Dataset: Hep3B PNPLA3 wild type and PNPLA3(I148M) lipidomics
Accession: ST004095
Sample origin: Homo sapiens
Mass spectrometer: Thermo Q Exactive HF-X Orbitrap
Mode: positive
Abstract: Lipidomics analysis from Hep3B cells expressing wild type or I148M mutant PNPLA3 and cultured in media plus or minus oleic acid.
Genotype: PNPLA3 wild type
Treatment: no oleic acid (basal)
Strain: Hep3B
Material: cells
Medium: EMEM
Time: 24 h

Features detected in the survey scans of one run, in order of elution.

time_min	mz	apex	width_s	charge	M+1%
8.85	822.5674	5.7e5	7	1	68
8.87	854.5691	1.8e6	11	1	56
8.88	639.5821	9.8e5	26	1	52
8.90	738.5304	6.5e5	9	1	48
8.90	638.6275	5.4e5	24	1	25
8.93	385.2733	6.2e6	11	1	27
8.93	843.5141	2.3e6	11	1	49
8.93	750.5641	2.1e6	10	1	48
8.93	712.5271	1.1e6	12	1	41
8.93	782.5422	6.1e5	14	-	-
8.93	282.2789	5.0e5	42	-	-
8.95	702.5058	6.0e6	26	1	42
8.95	821.5321	5.0e6	10	1	45
8.95	883.5328	9.1e5	7	1	52
8.96	878.5690	3.0e6	9	1	63
8.96	900.5588	2.9e6	8	1	55
8.96	623.5028	1.7e6	9	1	46
8.96	803.5209	9.4e5	10	-	-
8.98	697.5250	3.4e6	9	1	40
9.02	782.4962	1.4e6	9	1	48
9.05	352.2455	5.1e5	41	-	-
9.08	311.2577	1.3e6	16	-	-
9.08	702.6485	6.0e5	4	-	-
9.10	657.5922	3.5e6	28	1	51
9.10	674.6197	6.8e5	31	-	-
9.11	764.5442	2.4e6	13	1	46
9.11	747.5167	8.8e5	13	1	36
9.11	772.5477	6.0e5	22	1	48
9.13	830.5544	7.5e5	15	-	-
9.14	888.5590	1.5e6	5	1	49
9.14	673.3696	1.3e6	9	-	-
9.14	683.7033	1.3e6	4	-	-
9.14	691.5100	1.3e6	14	-	-
9.14	611.5030	9.7e5	5	1	36
9.14	639.5818	9.2e5	15	1	58
9.14	816.4932	6.5e5	7	1	56
9.14	1457.0404	5.7e5	5	-	-
9.14	871.5325	5.2e5	5	-	-
9.14	674.3616	5.0e5	8	-	-
9.16	800.5192	4.7e6	10	1	47
9.17	722.5429	1.8e6	11	-	-
9.17	1356.0067	1.2e6	9	1	90
9.17	768.4760	8.7e5	9	-	-
9.19	690.5058	2.9e6	15	-	-
9.19	716.4627	2.4e6	12	1	46
9.19	706.4798	1.4e6	7	1	53
9.19	637.6239	8.6e5	21	-	-
9.19	1153.7197	7.7e5	5	-	-
9.19	678.8278	5.8e5	10	-	-
9.19	836.4633	5.1e5	14	-	-
9.20	739.5116	1.2e6	12	-	-
9.20	214.5084	8.2e5	15	-	-
9.20	679.5650	6.9e5	11	-	-
9.20	684.5156	4.9e5	12	-	-
9.23	864.5739	9.7e5	8	1	58
9.23	679.4412	7.7e5	13	-	-
9.23	1482.0515	5.0e5	6	1	84
9.25	800.5793	1.5e6	14	1	53
9.25	595.4720	1.1e6	6	1	42
9.25	814.5582	5.4e5	11	-	-
9.25	1413.9893	5.2e5	8	1	105
9.26	683.6085	2.0e6	81	1	47
9.26	750.5661	1.7e6	11	1	37
9.26	758.4716	1.0e6	7	1	63
9.26	822.5688	6.8e5	21	-	-
9.28	827.5377	2.4e6	16	-	-
9.29	824.5793	2.2e6	12	1	53
9.29	842.5090	7.9e5	12	-	-
9.29	1440.0057	5.6e5	12	1	63
9.29	789.5228	5.5e5	8	-	-
9.31	659.5126	8.5e5	41	-	-
9.32	826.5352	4.6e6	15	-	-
9.32	1382.0223	1.0e6	10	1	72
9.32	227.0702	9.1e5	242	-	-
9.32	636.4591	8.0e5	12	1	33
9.34	840.5730	1.1e6	12	1	44
9.34	848.5878	5.8e5	13	-	-
9.35	749.5592	1.0e6	26	-	-
9.35	704.4079	5.8e5	16	-	-
9.35	752.5778	4.9e5	33	-	-
9.37	704.4648	1.4e6	12	-	-
9.37	704.6163	9.1e5	20	-	-
9.37	704.1835	5.5e5	14	-	-
9.38	704.5945	2.6e6	19	1	46
9.38	742.4773	2.6e6	19	1	46
9.38	1010.6622	7.8e5	9	1	54
9.38	704.8752	5.5e5	12	-	-
9.38	710.5291	5.2e5	18	-	-
9.40	748.5560	2.2e6	22	-	-
9.40	634.4797	1.5e6	14	1	54
9.40	1408.0365	1.3e6	17	1	92
9.40	850.5954	6.5e5	14	-	-
9.41	794.4923	7.6e5	23	-	-
9.41	705.4670	7.4e5	8	-	-
9.43	905.5151	2.4e6	5	1	50
9.43	621.4867	2.2e6	6	1	45
9.43	710.0211	1.7e6	8	-	-
9.43	1466.0212	1.5e6	7	1	99
9.43	795.5504	1.3e6	11	1	48
9.43	942.5814	1.1e6	6	1	45
9.43	1587.0480	8.3e5	4	1	87
9.43	1645.0331	6.3e5	4	1	125
9.43	816.5732	5.8e5	15	-	-
9.44	784.4878	2.0e6	8	1	55
9.44	699.0862	1.6e6	8	-	-
9.44	790.5570	1.3e6	25	1	70
9.44	874.5566	1.2e6	10	-	-
9.44	724.4912	9.9e5	9	1	42
9.44	700.0780	6.9e5	9	-	-
9.44	711.0359	6.5e5	12	-	-
9.44	1524.0070	6.1e5	4	1	56
9.44	1243.7508	6.0e5	4	1	102
9.44	1410.0423	5.2e5	17	-	-
9.46	812.5230	1.5e6	8	1	63
9.46	1516.0394	6.9e5	5	-	-
9.47	880.5847	3.8e6	11	1	78
9.47	1459.0544	8.3e5	10	-	-
9.47	748.5118	7.2e5	7	1	53
9.47	793.4958	5.6e5	13	-	-
9.47	704.8626	5.2e5	21	-	-
9.49	760.6345	7.5e5	7	-	-
9.49	1492.0371	6.5e5	4	1	53
9.49	1508.0668	5.3e5	21	-	-
9.50	649.5185	6.0e6	9	1	49
9.50	662.4752	4.9e6	9	1	39
9.50	909.5477	2.5e6	9	1	69
9.50	931.5288	1.0e6	10	-	-
9.50	214.5044	1.0e6	16	-	-
9.50	814.5325	7.9e5	11	1	54
9.50	875.5598	7.2e5	9	-	-
9.50	698.5560	6.9e5	10	1	51
9.50	740.0133	5.9e5	4	-	-
9.52	1458.0512	1.0e6	12	-	-
9.52	792.4924	9.7e5	8	-	-
9.52	1484.0673	8.7e5	16	-	-
9.52	521.4564	7.5e5	8	-	-
9.55	1434.0505	1.1e6	13	1	108
9.55	682.4805	8.9e5	8	1	41
9.56	932.5327	6.2e5	6	-	-
9.58	774.5720	1.5e6	28	1	53
9.59	700.5269	1.9e6	17	-	-
9.59	768.4927	1.7e6	16	-	-
9.61	750.5067	3.8e6	10	1	52
9.61	566.4180	3.6e6	8	1	34
9.61	677.5588	2.7e6	11	1	41
9.61	549.4870	2.5e6	6	-	-
9.62	830.4967	2.2e6	8	1	63
9.62	852.6088	7.3e5	8	-	-
9.62	746.6776	7.2e5	9	-	-
9.62	1538.0421	4.9e5	6	1	105
9.64	608.4644	3.0e6	13	1	32
9.64	801.5967	9.5e5	10	1	52
9.64	571.4697	8.0e5	6	-	-
9.64	1485.0707	6.5e5	17	1	56
9.64	752.5792	5.0e5	12	-	-
9.65	733.5468	6.0e6	28	-	-
9.65	818.5073	1.3e6	11	1	60
9.65	337.2733	9.6e5	9	-	-
9.65	1510.0838	8.8e5	12	1	99
9.65	784.5664	7.6e5	16	-	-
9.65	572.4755	6.1e5	3	-	-
9.65	858.5167	5.4e5	5	-	-
9.67	575.5030	5.4e6	10	1	39
9.67	769.4972	9.1e5	17	-	-
9.67	833.5761	6.8e5	21	-	-
9.67	737.3574	5.7e5	26	-	-
9.68	852.5584	5.6e6	10	1	58
9.68	726.5431	1.7e6	12	1	48
9.68	547.4715	1.1e6	7	1	38
9.68	856.5114	7.8e5	12	-	-
9.70	857.5136	1.0e6	8	-	-
9.70	1460.0656	9.5e5	16	1	72
9.70	710.4749	7.6e5	5	-	-
9.70	820.5090	6.5e5	14	-	-
9.71	734.5496	8.2e5	21	-	-
9.73	924.2687	6.5e5	5	1	70
9.73	708.5536	6.1e5	12	-	-
9.73	731.6002	5.7e5	19	-	-
9.74	711.5404	2.7e6	18	1	47
9.74	736.3440	1.1e6	15	-	-
9.74	724.7990	1.1e6	15	-	-
9.74	774.2177	7.5e5	16	-	-
9.74	786.9670	6.9e5	19	-	-
9.74	676.5256	5.9e5	30	-	-
9.76	729.5253	5.9e6	15	-	-
9.76	798.5629	1.4e6	9	-	-
9.76	731.6176	9.2e5	19	-	-
9.76	837.5377	9.0e5	11	-	-
9.76	369.3512	5.4e5	17	-	-
9.77	881.5146	4.6e6	5	1	45
9.77	1040.6721	3.4e6	8	1	53
9.77	1735.0841	2.4e6	4	1	98
9.77	730.5974	1.4e6	26	-	-
9.77	1589.0614	1.2e6	5	1	100
9.77	1639.0790	8.1e5	6	1	74
9.77	721.5856	8.0e5	10	1	44
9.77	897.4825	7.3e5	7	-	-
9.77	725.7919	6.1e5	26	-	-
9.77	903.4972	5.9e5	4	-	-
9.79	766.5947	1.2e6	18	1	45
